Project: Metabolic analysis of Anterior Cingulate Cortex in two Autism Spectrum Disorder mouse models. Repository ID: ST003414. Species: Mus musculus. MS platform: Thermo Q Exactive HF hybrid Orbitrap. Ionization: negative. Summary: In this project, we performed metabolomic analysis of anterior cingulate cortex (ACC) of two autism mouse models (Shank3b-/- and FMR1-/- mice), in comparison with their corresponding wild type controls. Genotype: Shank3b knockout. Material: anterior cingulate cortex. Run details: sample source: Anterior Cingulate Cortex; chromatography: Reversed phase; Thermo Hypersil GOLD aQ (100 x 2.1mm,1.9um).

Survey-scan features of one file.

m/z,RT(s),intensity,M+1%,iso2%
115.9163,673,1.5e5,-,-
212.0757,674,6.7e5,11,-
369.2291,674,4.6e5,24,-
341.1437,674,1.0e5,-,-
160.9392,674,2.5e5,-,-
391.1808,675,1.1e5,-,-
115.9443,675,3.0e5,-,-
116.9525,675,1.7e5,-,-
236.0416,675,1.0e5,-,-
323.2349,676,4.0e5,-,-
383.2562,676,4.2e5,25,-
115.8984,676,3.0e5,-,-
235.9101,676,9.5e4,-,-
116.9060,676,1.8e5,-,-
315.1974,679,2.7e5,26,-
115.9172,679,1.3e5,-,-
351.2186,679,9.8e5,23,-
333.2081,679,3.2e5,25,-
1070.1991,679,1.2e5,-,-
641.3155,679,9.5e4,-,-
115.9162,680,1.7e5,-,-
1069.1962,680,1.4e5,133,-
283.1923,680,1.4e5,-,-
257.1765,680,2.2e5,-,-
116.9072,681,1.7e5,-,-
215.1658,682,3.1e5,14,-
329.2343,682,2.8e5,21,-
115.9431,682,3.0e5,-,-
116.9512,682,1.9e5,-,-
160.9724,682,1.1e5,-,-
116.9336,684,9.5e4,-,-
115.9447,684,2.5e5,-,-
116.9528,684,1.4e5,-,-
115.9432,686,3.1e5,-,-
236.0390,686,1.1e5,-,-
256.1925,687,1.2e5,-,-
115.9165,687,1.4e5,-,-
705.2998,687,1.0e5,-,-
233.1189,688,8.0e5,16,-
271.2074,688,2.6e5,18,-
189.1290,688,4.3e5,-,-
451.1441,688,9.9e4,-,-
251.1295,689,1.6e5,-,-
115.9166,689,1.6e5,-,-
269.1765,689,1.1e5,-,-
383.2448,690,1.8e5,-,-
115.8994,691,2.9e5,-,-
227.1660,691,1.9e5,-,-
388.2715,691,1.5e5,30,-
160.9007,691,9.5e4,-,-
160.9392,692,2.7e5,-,-
269.0860,692,2.6e5,-,-
116.9522,692,1.8e5,-,-
115.9163,692,1.6e5,-,-
213.1502,693,1.3e5,-,-
429.2441,693,1.2e5,-,-
116.9068,693,1.8e5,-,-
241.1644,694,1.1e5,-,-
234.8205,695,1.2e5,-,-
240.1612,695,6.7e5,-,-
187.1345,695,4.3e5,-,-
115.9441,695,3.1e5,-,-
115.9230,695,3.0e5,-,-
116.9308,695,1.9e5,-,-
1402.9687,696,1.0e5,-,-
251.1659,698,3.0e5,16,-
115.9162,698,1.6e5,-,-
287.2235,698,1.4e5,-,-
155.1083,700,1.3e5,-,-
323.1544,700,1.2e5,-,-
199.1344,700,1.7e5,-,-
299.0271,700,1.2e5,-,-
370.0703,700,2.4e5,47,-
115.8980,701,3.0e5,-,-
593.1318,702,2.0e5,37,-
241.1452,702,3.3e5,14,-
329.1913,703,1.1e6,18,5
115.9431,704,3.0e5,-,-
405.2293,704,1.8e5,28,-
216.1069,705,1.2e5,-,-
339.2297,706,1.7e5,-,-
305.0827,706,1.1e5,-,-
116.9314,708,1.7e5,-,-
445.1882,709,3.0e5,30,-
115.8995,709,2.6e5,-,-
116.9071,709,1.6e5,-,-
190.0753,709,1.9e5,-,-
115.9445,710,2.8e5,-,-
599.3136,710,1.0e5,35,-
201.1501,710,1.8e5,-,-
116.9523,711,1.9e5,-,-
115.9163,712,1.6e5,-,-
227.1660,712,1.0e5,-,-
377.2013,712,4.0e5,-,-
524.2449,712,1.2e5,35,-
351.2186,712,6.1e5,20,-
220.1475,713,6.0e5,-,-
393.1022,713,3.4e5,26,-
115.9243,713,2.8e5,-,-
195.1395,714,5.8e5,13,-
